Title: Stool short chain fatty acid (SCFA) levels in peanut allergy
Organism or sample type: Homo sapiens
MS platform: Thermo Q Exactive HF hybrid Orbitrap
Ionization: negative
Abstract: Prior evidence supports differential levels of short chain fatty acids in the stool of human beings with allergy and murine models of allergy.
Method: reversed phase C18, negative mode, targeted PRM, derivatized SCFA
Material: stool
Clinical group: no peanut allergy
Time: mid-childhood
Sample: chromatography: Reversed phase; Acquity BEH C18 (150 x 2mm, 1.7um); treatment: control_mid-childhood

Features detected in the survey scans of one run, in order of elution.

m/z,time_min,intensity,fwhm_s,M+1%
183.9134,5.76,1.9e4,9,-
215.0917,5.76,1.7e4,105,-
390.9009,5.76,1.7e4,10,-
250.9642,5.76,1.6e4,43,-
342.9469,5.76,1.5e4,5,-
347.0839,5.76,1.5e4,2,-
438.8733,5.76,1.5e4,30,-
379.9214,5.76,1.5e4,11,-
209.9346,5.76,1.4e4,5,-
273.1339,5.76,1.3e4,4,-
203.0917,5.76,1.0e4,3,-
259.0132,5.76,9.6e3,27,-
322.9037,5.77,2.1e4,107,-
160.9142,5.77,1.9e4,30,-
284.9242,5.77,1.6e4,6,-
384.8745,5.77,1.2e4,7,-
190.8874,5.77,1.1e4,21,-
168.9191,5.77,1.1e4,139,-
411.8930,5.77,1.0e4,12,-
369.9766,5.77,1.0e4,4,-
180.9115,5.77,1.0e4,68,-
239.0531,5.78,2.1e4,55,-
469.9123,5.78,1.2e4,7,-
286.9077,5.78,1.1e4,10,-
204.8919,5.78,1.1e4,21,-
187.0132,5.78,9.4e3,3,-
390.8740,5.78,9.3e3,3,-
454.2567,5.79,2.0e4,2,-
363.8690,5.79,1.4e4,34,-
366.8743,5.79,1.0e4,2,-
200.1650,5.79,9.8e3,1,-
208.0719,5.79,9.8e3,27,-
337.8885,5.79,9.5e3,2,-
243.1231,5.79,8.3e3,2,-
250.9152,5.79,7.4e3,2,-
227.9660,5.80,1.8e4,89,-
377.8665,5.80,1.2e4,58,-
225.9149,5.80,1.1e4,42,-
301.0747,5.80,9.3e3,12,-
203.3270,5.80,8.4e3,2,-
200.0093,5.80,7.2e3,3,-
488.8278,5.80,6.8e3,4,-
290.8730,5.80,1.9e4,68,-
199.9387,5.80,1.8e4,61,-
185.0809,5.80,1.3e4,14,-
365.8884,5.80,1.3e4,65,-
236.1033,5.80,1.2e4,7,-
453.8670,5.80,7.7e3,2,-
243.0101,5.80,7.2e3,3,-
272.8894,5.80,1.4e4,24,-
403.8779,5.80,9.0e3,19,-
162.9071,5.80,6.8e3,7,-
171.9399,5.81,1.2e4,24,-
312.9349,5.81,1.0e4,23,-
430.8598,5.81,9.6e3,66,-
312.8753,5.81,7.7e3,3,-
168.9468,5.81,7.4e3,2,-
247.8896,5.81,7.0e3,2,-
199.0015,5.81,6.9e3,4,-
292.9451,5.81,1.9e4,8,-
239.1223,5.81,9.3e3,13,-
400.9089,5.81,9.0e3,4,-
156.0654,5.81,8.8e3,10,-
217.0710,5.81,8.5e3,8,-
383.8509,5.81,8.1e3,4,-
317.1236,5.81,6.6e3,1,-
290.9474,5.82,2.8e4,8,-
318.8744,5.82,1.1e4,15,-
155.8729,5.82,6.9e3,2,-
165.0545,5.82,2.5e4,4,-
240.9103,5.82,1.2e4,57,-
211.0604,5.82,8.4e3,2,-
305.9171,5.83,1.1e4,68,-
242.8743,5.83,7.8e3,4,-
373.9046,5.83,6.7e3,5,-
273.1340,5.84,8.5e3,16,-
195.0628,5.84,7.7e3,9,-
323.8999,5.84,7.0e3,9,-
464.8684,5.84,7.0e3,5,-
295.8812,5.84,6.7e3,2,-
291.8646,5.84,7.6e3,2,-
186.9113,5.84,6.8e3,3,-
318.9517,5.84,6.4e3,4,-
165.9295,5.85,1.0e4,64,-
159.9640,5.85,9.9e3,31,-
212.8860,5.85,8.6e3,8,-
268.9203,5.85,8.6e3,4,-
187.8878,5.85,8.1e3,3,-
368.9188,5.85,7.5e3,3,-
250.9151,5.85,6.4e3,7,-
163.9402,5.85,6.3e3,1,-
220.9232,5.86,7.5e3,26,-
314.8732,5.86,6.6e3,4,-
215.0665,5.86,6.5e3,6,-
433.8362,5.87,6.9e3,18,-
194.9361,5.87,6.1e3,6,-
256.8946,5.87,1.4e4,49,-
282.9493,5.87,6.6e3,6,-
272.8799,5.87,6.6e3,4,-
154.9893,5.88,1.2e4,43,-
